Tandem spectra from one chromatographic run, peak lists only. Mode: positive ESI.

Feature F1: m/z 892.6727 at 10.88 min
#Ion m/z	Relative (%)
856.705	5
808.656	5
591.625	13
590.621	44
589.620	100
313.166	5
286.121	4
268.099	4
220.074	6
206.133	9
188.126	9
150.162	4
111.136	6
95.101	8

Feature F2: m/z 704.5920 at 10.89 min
#Ion m/z	Relative (%)
583.361	8
565.612	16
564.602	32
563.599	100
562.585	13
448.405	9
359.231	9
328.193	9
324.131	10
271.207	9
229.184	12
196.096	9
135.136	10
107.069	9

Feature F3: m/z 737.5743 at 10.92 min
#Ion m/z	Relative (%)
553.339	87
481.219	97
452.283	79
379.249	84
365.252	95
342.079	88
324.203	79
315.253	79
264.164	93
231.160	81
223.159	78
212.133	96
196.115	100
164.959	79

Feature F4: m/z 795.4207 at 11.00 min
#Ion m/z	Relative (%)
763.268	58
749.453	58
705.470	100
659.458	81
646.299	57
548.287	63
392.157	60
383.290	56
276.115	53
241.179	54
233.162	70
220.010	57
162.078	56
104.086	54

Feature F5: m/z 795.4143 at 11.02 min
#Ion m/z	Relative (%)
749.459	51
705.454	100
698.395	34
659.431	39
536.257	35
483.365	34
473.256	42
453.327	36
414.229	46
383.206	43
287.198	48
241.182	33
139.112	36
109.113	33

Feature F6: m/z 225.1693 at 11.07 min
#Ion m/z	Relative (%)
209.120	4
207.177	10
207.130	4
166.158	14
165.154	100
151.112	4
150.089	5
149.049	8
121.090	6
118.093	6
109.114	4
109.080	17
104.069	6
95.065	6

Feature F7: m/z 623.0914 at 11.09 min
#Ion m/z	Relative (%)
558.108	30
541.095	15
540.094	100
478.065	41
476.073	22
456.059	17
416.042	19
414.042	19
396.031	7
394.032	24
352.019	8
332.005	14
289.986	9
287.995	7

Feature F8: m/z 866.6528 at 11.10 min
#Ion m/z	Relative (%)
831.694	3
812.660	4
783.668	4
782.662	6
565.609	7
564.592	43
563.692	4
563.591	100
563.513	4
286.113	6
250.091	3
220.074	9
188.120	10
109.121	5

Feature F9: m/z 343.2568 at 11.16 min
#Ion m/z	Relative (%)
341.271	59
271.247	100
267.158	54
253.156	52
197.094	49
195.181	48
193.154	55
184.212	48
169.150	52
167.139	49
158.141	56
152.137	51
152.089	54
150.161	67

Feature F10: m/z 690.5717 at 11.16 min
#Ion m/z	Relative (%)
551.589	28
550.571	24
549.573	100
547.556	9
393.328	10
377.255	9
337.157	10
333.225	9
294.077	11
287.189	15
260.157	10
237.260	11
219.244	9
121.121	16

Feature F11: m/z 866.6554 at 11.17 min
#Ion m/z	Relative (%)
782.662	4
565.603	13
564.598	34
563.591	100
311.176	3
304.126	6
251.276	3
239.277	6
233.266	3
220.073	3
193.110	3
188.124	4
152.095	4
140.090	3

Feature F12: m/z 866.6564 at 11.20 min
#Ion m/z	Relative (%)
782.658	10
565.597	10
564.598	42
563.592	100
304.127	4
286.115	4
240.293	3
239.273	3
233.264	3
220.070	11
188.121	7
179.210	3
135.140	5
95.101	4

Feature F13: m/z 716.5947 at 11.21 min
#Ion m/z	Relative (%)
713.578	13
578.614	16
577.612	25
576.609	41
575.602	100
573.582	12
563.593	16
355.192	10
282.322	12
277.273	12
265.297	11
149.159	10
122.125	15
109.116	11

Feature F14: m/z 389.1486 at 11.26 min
#Ion m/z	Relative (%)
301.109	8
300.111	15
299.108	40
283.084	7
281.095	10
227.072	16
226.077	21
225.079	100
224.099	11
223.101	37
207.064	11
167.082	13
130.083	8
120.100	7

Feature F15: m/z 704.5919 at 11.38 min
#Ion m/z	Relative (%)
565.599	21
564.593	39
563.589	100
562.577	15
561.575	63
550.577	16
503.450	10
411.204	11
359.098	9
295.323	10
265.160	13
137.158	11
112.065	12
97.118	11

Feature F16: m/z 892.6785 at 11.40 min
#Ion m/z	Relative (%)
874.713	5
809.675	3
808.685	4
591.615	9
590.618	40
589.612	100
326.113	3
304.123	6
286.114	6
265.298	4
220.071	10
206.134	3
189.119	3
188.120	6

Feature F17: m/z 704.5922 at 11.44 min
#Ion m/z	Relative (%)
564.599	36
563.590	100
562.584	17
561.595	15
360.112	9
355.123	9
341.192	13
294.325	9
282.317	9
239.274	15
223.096	19
211.121	13
135.137	15
95.101	17

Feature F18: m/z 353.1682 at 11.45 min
#Ion m/z	Relative (%)
317.166	12
309.194	11
291.178	23
203.146	11
189.132	24
176.115	16
175.115	100
173.135	20
161.129	12
159.116	31
149.016	7
147.113	30
123.060	9
101.049	7

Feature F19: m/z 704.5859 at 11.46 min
#Ion m/z	Relative (%)
565.587	11
564.592	31
563.594	100
561.578	23
405.221	13
402.262	9
369.302	9
331.170	14
319.268	13
309.185	10
299.111	11
294.325	15
251.290	12
239.273	11

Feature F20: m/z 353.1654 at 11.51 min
#Ion m/z	Relative (%)
335.175	10
309.192	28
292.180	15
291.178	14
281.192	13
245.161	9
217.126	10
189.128	15
175.113	100
173.136	21
161.133	19
160.116	8
159.115	19
147.115	31

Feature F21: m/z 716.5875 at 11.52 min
#Ion m/z	Relative (%)
578.589	7
577.609	27
576.594	50
575.594	100
573.572	5
563.597	12
311.295	8
311.204	5
265.293	9
164.040	6
149.155	7
135.139	8
123.134	5
101.086	5

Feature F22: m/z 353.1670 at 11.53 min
#Ion m/z	Relative (%)
309.199	22
308.180	10
291.175	13
217.126	10
189.130	18
186.143	9
176.116	24
175.113	100
173.133	16
168.123	11
159.116	23
157.099	10
147.114	25
112.093	10

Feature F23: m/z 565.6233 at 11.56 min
#Ion m/z	Relative (%)
563.506	7
493.283	8
327.389	18
321.300	10
311.355	7
310.359	60
309.377	8
299.352	12
295.159	6
283.333	9
282.322	100
281.339	21
168.085	6
153.153	6

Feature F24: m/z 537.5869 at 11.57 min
#Ion m/z	Relative (%)
393.316	4
311.365	6
311.340	7
300.347	6
299.353	9
285.083	7
284.329	5
283.322	23
282.324	100
281.337	12
281.177	5
263.165	5
256.303	9
235.030	4

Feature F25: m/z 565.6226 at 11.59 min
#Ion m/z	Relative (%)
562.456	5
335.197	5
327.382	9
312.180	7
311.362	17
310.360	71
309.377	14
299.355	19
283.321	14
282.324	100
281.337	16
237.150	8
202.046	6
183.130	5

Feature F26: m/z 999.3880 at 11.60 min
#Ion m/z	Relative (%)
555.108	20
554.088	100
537.300	9
431.152	11
430.170	15
398.156	10
371.159	19
360.088	11
359.086	17
359.041	11
356.133	10
299.107	11
223.099	10
103.092	11

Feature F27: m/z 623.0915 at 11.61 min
#Ion m/z	Relative (%)
558.104	34
541.091	12
540.093	100
478.064	40
476.071	21
458.058	6
456.060	14
416.037	17
414.043	16
394.030	27
352.016	9
332.005	13
291.984	6
287.991	8

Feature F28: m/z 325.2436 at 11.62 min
#Ion m/z	Relative (%)
269.022	100
223.199	63
208.173	66
202.126	79
188.086	90
184.089	86
183.099	74
153.160	74
133.102	86
127.113	74
124.143	79
120.100	81
112.064	78
109.119	77

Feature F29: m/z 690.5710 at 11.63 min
#Ion m/z	Relative (%)
551.563	18
550.574	47
549.577	100
547.546	9
432.281	7
405.254	7
371.243	6
331.177	7
319.268	8
313.328	7
281.309	6
239.273	8
238.260	7
123.153	6

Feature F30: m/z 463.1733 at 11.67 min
#Ion m/z	Relative (%)
301.108	13
300.109	22
299.107	91
285.050	9
283.076	8
281.099	22
229.042	8
227.062	35
226.078	23
225.078	100
224.094	10
223.099	48
212.032	7
207.064	9

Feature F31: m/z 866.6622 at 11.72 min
#Ion m/z	Relative (%)
783.670	3
782.657	4
565.605	10
564.596	45
563.594	100
323.172	3
304.126	4
286.115	5
239.270	4
233.257	3
220.074	9
206.139	3
188.122	8
121.120	4

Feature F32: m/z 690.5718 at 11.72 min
#Ion m/z	Relative (%)
551.587	28
550.576	53
549.575	100
547.555	12
487.102	7
389.336	7
323.181	7
280.303	7
239.271	12
237.262	10
209.218	7
177.135	8
135.135	11
107.102	7

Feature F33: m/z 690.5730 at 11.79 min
#Ion m/z	Relative (%)
554.089	11
551.588	16
550.573	37
549.573	100
547.561	8
311.309	6
280.303	6
239.277	6
237.260	13
163.176	9
125.150	6
123.137	10
109.117	8
97.116	5

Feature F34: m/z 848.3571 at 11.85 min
#Ion m/z	Relative (%)
445.195	14
430.164	13
429.160	39
372.156	15
371.162	45
360.092	19
359.087	39
357.128	22
356.130	32
355.128	100
341.068	15
299.109	29
297.126	19
285.055	21

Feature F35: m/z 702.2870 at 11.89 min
#Ion m/z	Relative (%)
563.587	32
430.154	19
429.161	15
373.135	15
371.158	34
359.085	35
356.125	34
355.125	100
299.102	49
297.129	18
285.054	26
225.079	29
224.099	16
223.097	51

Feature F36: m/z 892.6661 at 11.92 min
#Ion m/z	Relative (%)
810.668	3
808.671	3
591.620	6
590.612	35
589.609	100
558.411	3
326.098	3
290.083	3
266.299	3
250.088	4
220.069	14
188.119	4
149.151	4
131.056	3

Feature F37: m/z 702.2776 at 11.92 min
#Ion m/z	Relative (%)
564.595	17
563.593	45
561.574	19
371.169	21
361.084	17
359.088	28
357.124	20
356.127	28
355.125	100
299.106	29
285.053	25
224.100	25
223.095	17
109.117	17

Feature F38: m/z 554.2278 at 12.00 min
#Ion m/z	Relative (%)
551.721	14
373.135	13
357.127	17
356.125	45
355.123	100
303.067	16
300.108	19
299.105	73
285.051	56
267.043	19
226.080	17
225.076	61
224.097	23
223.097	96

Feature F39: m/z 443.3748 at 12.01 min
#Ion m/z	Relative (%)
441.423	20
441.382	100
441.313	23
441.275	20
423.381	17
296.010	15
295.108	17
287.231	15
264.314	15
225.233	17
192.125	15
125.112	17
118.101	15
96.083	18

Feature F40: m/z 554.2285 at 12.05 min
#Ion m/z	Relative (%)
371.159	13
357.124	15
356.125	34
355.126	98
301.106	15
300.107	29
299.107	89
286.054	14
285.054	54
281.092	18
226.079	17
225.077	86
224.099	18
223.097	100

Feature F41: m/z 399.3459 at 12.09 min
#Ion m/z	Relative (%)
397.353	70
397.294	33
397.234	26
354.342	26
337.286	26
336.277	100
292.214	29
291.207	51
269.176	25
179.218	26
175.067	34
142.109	34
127.090	29
99.098	30

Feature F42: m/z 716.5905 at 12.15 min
#Ion m/z	Relative (%)
713.485	4
577.602	14
576.594	42
575.592	100
399.268	6
326.224	4
311.303	4
265.295	11
237.252	4
177.186	5
164.036	8
149.153	9
132.124	5
121.118	5

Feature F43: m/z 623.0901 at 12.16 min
#Ion m/z	Relative (%)
558.101	27
541.096	14
540.088	100
478.062	39
476.070	22
456.056	14
416.035	15
414.043	15
396.028	7
394.029	27
352.014	9
332.003	10
290.973	7
289.987	8

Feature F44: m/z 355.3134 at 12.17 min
#Ion m/z	Relative (%)
353.321	59
327.279	87
327.211	63
310.259	77
273.135	63
204.120	98
181.109	87
175.133	60
165.024	58
163.105	73
148.142	88
131.095	96
127.061	68
101.082	100

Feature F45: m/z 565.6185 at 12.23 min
#Ion m/z	Relative (%)
563.416	8
511.299	7
328.392	9
327.377	12
311.365	25
310.358	100
309.374	18
300.363	12
299.352	18
283.326	29
282.322	90
281.344	12
247.163	8
209.106	6

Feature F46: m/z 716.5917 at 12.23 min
#Ion m/z	Relative (%)
713.420	6
578.614	7
577.600	20
576.592	47
575.795	4
575.588	100
441.240	5
359.281	4
311.301	5
265.291	8
237.254	4
225.123	5
123.135	4
109.117	9

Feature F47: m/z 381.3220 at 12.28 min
#Ion m/z	Relative (%)
337.288	17
336.279	100
322.267	12
293.229	11
292.221	16
291.218	57
236.171	11
234.148	51
225.196	24
206.160	12
180.131	32
178.109	17
148.106	14
126.108	21

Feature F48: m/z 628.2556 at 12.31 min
#Ion m/z	Relative (%)
373.134	19
371.151	24
359.084	28
357.126	31
356.128	19
355.122	99
303.069	22
299.105	65
297.129	16
286.061	23
285.053	28
281.094	18
225.078	15
223.098	100

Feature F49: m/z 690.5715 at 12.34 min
#Ion m/z	Relative (%)
690.577	14
644.384	10
551.576	18
550.578	21
549.570	100
547.595	9
280.307	8
257.293	9
239.275	11
237.254	8
229.201	9
223.133	8
218.014	8
121.121	9

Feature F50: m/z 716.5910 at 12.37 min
#Ion m/z	Relative (%)
713.603	6
713.364	8
577.741	6
577.597	17
576.592	54
575.592	100
504.384	7
457.211	7
363.354	8
311.289	7
237.261	14
237.217	8
180.198	7
107.108	10

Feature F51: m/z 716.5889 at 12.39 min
#Ion m/z	Relative (%)
577.601	30
576.596	24
575.591	100
529.242	9
314.203	7
295.266	8
294.263	9
237.266	10
212.146	8
175.206	9
153.075	12
151.175	12
143.168	7
97.117	8

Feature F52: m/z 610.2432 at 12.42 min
#Ion m/z	Relative (%)
608.354	14
373.131	20
357.121	14
356.123	33
355.123	100
345.032	11
313.245	14
303.066	15
299.107	17
285.047	15
239.136	44
233.211	13
167.078	11
117.109	18

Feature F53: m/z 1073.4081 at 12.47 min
#Ion m/z	Relative (%)
503.179	9
445.187	15
430.154	14
429.154	44
373.148	15
372.156	19
371.156	59
360.082	13
359.084	27
357.122	22
356.123	27
355.124	100
299.107	31
223.095	13

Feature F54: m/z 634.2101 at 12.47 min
#Ion m/z	Relative (%)
432.149	26
359.118	43
358.120	81
357.123	100
356.123	60
301.109	61
300.102	35
288.051	32
287.047	52
285.057	33
227.084	30
226.075	32
225.092	51
223.100	47

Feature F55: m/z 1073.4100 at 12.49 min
#Ion m/z	Relative (%)
445.185	15
430.153	20
429.151	46
373.144	15
372.160	21
371.156	56
360.081	14
359.083	35
357.122	19
356.122	37
355.122	100
300.105	15
299.107	39
223.096	19

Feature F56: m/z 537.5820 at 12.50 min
#Ion m/z	Relative (%)
485.394	6
461.344	12
423.348	3
300.353	4
299.354	21
297.178	3
285.076	4
283.327	24
283.066	3
282.321	100
281.334	19
272.038	4
209.103	3
97.122	3

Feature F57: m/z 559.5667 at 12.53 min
#Ion m/z	Relative (%)
557.530	91
557.490	64
327.141	60
302.149	66
299.100	75
297.126	57
293.212	65
255.108	62
251.167	100
181.152	70
173.154	90
156.115	65
139.100	69
109.113	72

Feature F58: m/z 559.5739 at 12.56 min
#Ion m/z	Relative (%)
543.261	65
522.336	75
391.265	71
377.179	77
299.100	88
291.124	72
288.095	70
285.222	73
233.147	73
226.249	68
152.901	74
123.098	73
103.067	94
97.117	100

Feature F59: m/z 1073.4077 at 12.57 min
#Ion m/z	Relative (%)
446.186	11
445.185	20
430.152	16
429.152	37
373.149	15
372.157	22
371.157	53
359.081	34
357.123	23
356.124	34
355.122	100
299.106	41
285.051	11
223.096	13

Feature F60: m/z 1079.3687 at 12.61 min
#Ion m/z	Relative (%)
1077.417	29
431.153	41
430.156	28
429.151	36
373.155	50
372.155	34
371.157	48
359.081	41
358.123	31
357.121	100
356.124	67
355.121	82
301.107	31
299.107	45

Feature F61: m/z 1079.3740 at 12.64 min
#Ion m/z	Relative (%)
1077.413	43
432.152	31
431.151	39
430.154	34
429.151	37
373.153	57
372.156	50
371.156	64
359.080	40
358.120	39
357.121	100
356.121	89
355.124	96
299.106	34

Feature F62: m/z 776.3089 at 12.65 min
#Ion m/z	Relative (%)
373.134	17
360.087	15
359.076	29
357.126	14
356.122	23
355.123	100
303.067	12
301.101	12
300.114	15
299.110	40
285.045	14
281.096	17
225.076	14
223.097	36

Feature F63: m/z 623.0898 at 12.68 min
#Ion m/z	Relative (%)
558.095	28
541.096	18
540.084	100
478.059	46
476.068	30
456.055	27
416.039	12
414.039	17
394.028	27
352.010	9
332.005	13
290.967	7
289.989	14
267.978	8

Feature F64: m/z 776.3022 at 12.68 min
#Ion m/z	Relative (%)
429.153	39
373.149	21
372.165	14
371.156	24
359.084	38
357.118	21
356.128	23
355.122	100
300.106	25
299.106	55
297.123	18
285.053	23
225.078	21
223.097	23

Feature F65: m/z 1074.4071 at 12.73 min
#Ion m/z	Relative (%)
445.184	19
431.149	10
430.152	16
429.152	36
373.145	16
372.156	18
371.155	49
360.083	12
359.080	31
357.119	19
356.122	32
355.122	100
299.106	34
223.097	11

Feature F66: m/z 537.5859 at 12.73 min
#Ion m/z	Relative (%)
535.404	2
486.388	3
461.337	3
300.352	4
299.349	23
284.331	3
283.323	20
282.321	100
281.338	12
267.115	2
260.129	2
255.178	2
254.285	2
158.991	2

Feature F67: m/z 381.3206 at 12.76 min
#Ion m/z	Relative (%)
336.276	65
291.213	100
263.180	20
236.169	18
234.148	85
233.170	18
225.191	29
209.114	20
206.150	18
206.114	23
180.127	32
166.113	38
126.109	21
123.063	18

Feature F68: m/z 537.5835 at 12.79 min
#Ion m/z	Relative (%)
397.310	2
324.165	2
310.365	2
300.344	2
299.350	18
294.188	2
284.329	3
283.325	21
283.070	2
282.319	100
281.336	19
281.078	2
254.289	2
229.149	2

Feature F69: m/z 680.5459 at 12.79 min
#Ion m/z	Relative (%)
665.560	7
664.551	19
663.542	28
609.486	9
608.478	25
607.480	57
591.356	7
553.412	7
552.409	24
551.410	93
496.336	36
495.338	100
439.268	28
126.113	6

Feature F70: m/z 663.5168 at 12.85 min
#Ion m/z	Relative (%)
617.440	8
609.519	9
608.484	17
607.477	29
552.418	15
551.406	57
497.346	12
496.348	16
495.338	100
463.391	10
440.274	16
439.266	32
385.214	8
167.152	9

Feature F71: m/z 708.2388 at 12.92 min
#Ion m/z	Relative (%)
431.153	33
374.150	36
373.153	42
372.159	31
371.154	29
362.081	30
361.077	33
358.117	54
357.117	100
356.119	70
355.121	39
299.110	30
225.090	26
223.094	37

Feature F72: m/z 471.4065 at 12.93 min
#Ion m/z	Relative (%)
469.444	51
469.315	50
469.279	100
469.053	33
453.141	32
399.248	40
362.229	39
326.186	35
313.311	34
299.171	38
201.147	39
182.106	32
166.072	33
102.087	37

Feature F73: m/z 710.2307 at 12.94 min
#Ion m/z	Relative (%)
708.599	10
708.271	100
707.266	68
663.538	10
608.475	8
607.477	14
551.405	20
495.341	22
434.150	14
369.221	8
357.118	20
302.109	13
234.051	9
163.125	8

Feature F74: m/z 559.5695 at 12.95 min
#Ion m/z	Relative (%)
557.546	78
537.015	73
517.182	75
515.311	82
506.415	81
502.213	75
263.053	81
259.141	100
247.055	74
241.249	78
229.074	75
214.025	80
211.085	82
124.103	99

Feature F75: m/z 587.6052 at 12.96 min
#Ion m/z	Relative (%)
585.615	100
585.549	90
584.357	81
545.191	75
529.345	87
456.052	70
400.999	84
379.055	87
368.220	83
363.197	80
279.150	77
231.057	70
153.085	70
132.084	81

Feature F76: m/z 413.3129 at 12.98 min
#Ion m/z	Relative (%)
356.194	100
351.242	66
309.237	63
253.194	66
247.045	59
240.230	59
209.111	83
181.048	60
179.118	58
171.042	58
158.053	84
138.110	57
132.120	59
107.108	57

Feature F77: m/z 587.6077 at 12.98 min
#Ion m/z	Relative (%)
558.091	57
414.362	66
403.328	70
371.309	67
359.135	60
327.021	65
299.247	61
288.048	70
271.153	57
192.051	55
169.110	100
123.053	73
112.061	67
95.095	77

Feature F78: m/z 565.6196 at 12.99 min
#Ion m/z	Relative (%)
563.457	15
563.426	8
532.236	9
477.276	8
431.261	8
367.205	8
327.382	12
311.355	19
310.359	100
309.367	11
283.323	14
282.318	55
281.335	20
267.147	9

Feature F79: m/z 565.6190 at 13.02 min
#Ion m/z	Relative (%)
563.393	10
563.206	9
519.371	9
477.278	14
393.321	8
327.379	22
311.362	25
310.354	100
309.371	15
299.348	10
283.328	27
282.315	63
263.163	11
197.106	15

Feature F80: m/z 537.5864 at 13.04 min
#Ion m/z	Relative (%)
518.385	3
474.479	3
462.339	3
461.335	6
300.349	3
299.348	11
289.176	3
284.321	3
283.322	15
282.318	100
281.335	12
237.146	3
210.134	3
149.162	3

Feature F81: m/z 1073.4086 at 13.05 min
#Ion m/z	Relative (%)
445.183	40
430.146	15
429.152	36
373.155	17
372.160	14
371.154	64
360.086	17
359.076	41
357.111	24
356.124	18
355.119	100
299.103	50
285.047	24
223.091	17

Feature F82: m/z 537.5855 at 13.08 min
#Ion m/z	Relative (%)
535.366	5
485.377	6
462.395	4
461.342	7
330.254	4
312.042	5
299.346	18
283.323	33
283.073	5
282.320	100
281.332	24
269.043	4
241.148	4
121.078	4

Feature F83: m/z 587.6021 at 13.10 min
#Ion m/z	Relative (%)
585.618	63
558.100	75
424.314	55
344.173	99
297.206	66
283.221	61
267.159	78
263.114	63
236.071	63
204.092	77
195.161	56
125.150	65
123.062	100
109.110	62

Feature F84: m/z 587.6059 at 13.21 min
#Ion m/z	Relative (%)
585.591	100
585.360	71
585.297	79
568.312	74
541.554	63
358.222	60
347.254	78
345.085	68
313.275	61
308.182	60
223.127	61
217.136	62
172.055	76
165.075	76

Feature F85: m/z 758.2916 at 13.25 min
#Ion m/z	Relative (%)
503.178	20
429.147	23
415.093	31
360.077	18
359.078	62
355.119	37
341.064	19
300.104	24
299.103	100
281.090	27
239.128	47
225.073	33
167.078	38
149.066	16

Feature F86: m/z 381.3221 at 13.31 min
#Ion m/z	Relative (%)
337.271	35
336.272	99
323.161	17
293.220	13
292.211	14
291.212	100
279.200	34
263.169	15
234.146	62
206.148	24
180.129	35
178.143	13
145.131	13
126.107	35

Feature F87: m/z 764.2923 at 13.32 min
#Ion m/z	Relative (%)
431.142	31
417.090	38
361.077	68
360.078	30
359.076	43
302.101	38
301.100	100
300.103	77
299.101	88
241.125	30
240.128	33
239.128	50
225.075	35
167.077	58

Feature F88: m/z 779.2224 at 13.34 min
#Ion m/z	Relative (%)
371.152	24
360.074	13
359.081	22
357.118	30
356.120	58
355.120	100
301.103	23
299.107	41
297.127	10
239.128	20
225.080	22
224.092	9
223.098	12
197.099	10

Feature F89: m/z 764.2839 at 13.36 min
#Ion m/z	Relative (%)
505.172	31
417.093	34
416.094	31
361.075	61
360.077	42
359.076	55
302.098	33
301.099	99
300.103	69
299.102	100
240.129	36
239.128	45
225.074	45
167.078	67

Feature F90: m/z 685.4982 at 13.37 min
#Ion m/z	Relative (%)
683.415	52
683.365	43
371.240	40
360.064	38
359.073	38
317.156	39
305.129	45
273.126	42
253.139	45
225.071	100
205.095	37
149.062	45
117.105	38
102.101	43

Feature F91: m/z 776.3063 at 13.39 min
#Ion m/z	Relative (%)
429.149	26
372.151	16
371.154	30
361.089	13
359.074	35
356.116	39
355.118	100
341.066	12
300.103	13
299.105	46
297.120	16
285.042	22
225.069	14
223.093	41

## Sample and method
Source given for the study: Colostethus panamansis
Instrument: maXis
Study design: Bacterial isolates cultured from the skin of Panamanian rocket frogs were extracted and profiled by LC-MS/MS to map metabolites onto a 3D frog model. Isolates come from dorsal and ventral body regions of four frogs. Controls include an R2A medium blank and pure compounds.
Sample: extract: ethyl acetate; medium: R2A broth; setting: dorsal skin
Project: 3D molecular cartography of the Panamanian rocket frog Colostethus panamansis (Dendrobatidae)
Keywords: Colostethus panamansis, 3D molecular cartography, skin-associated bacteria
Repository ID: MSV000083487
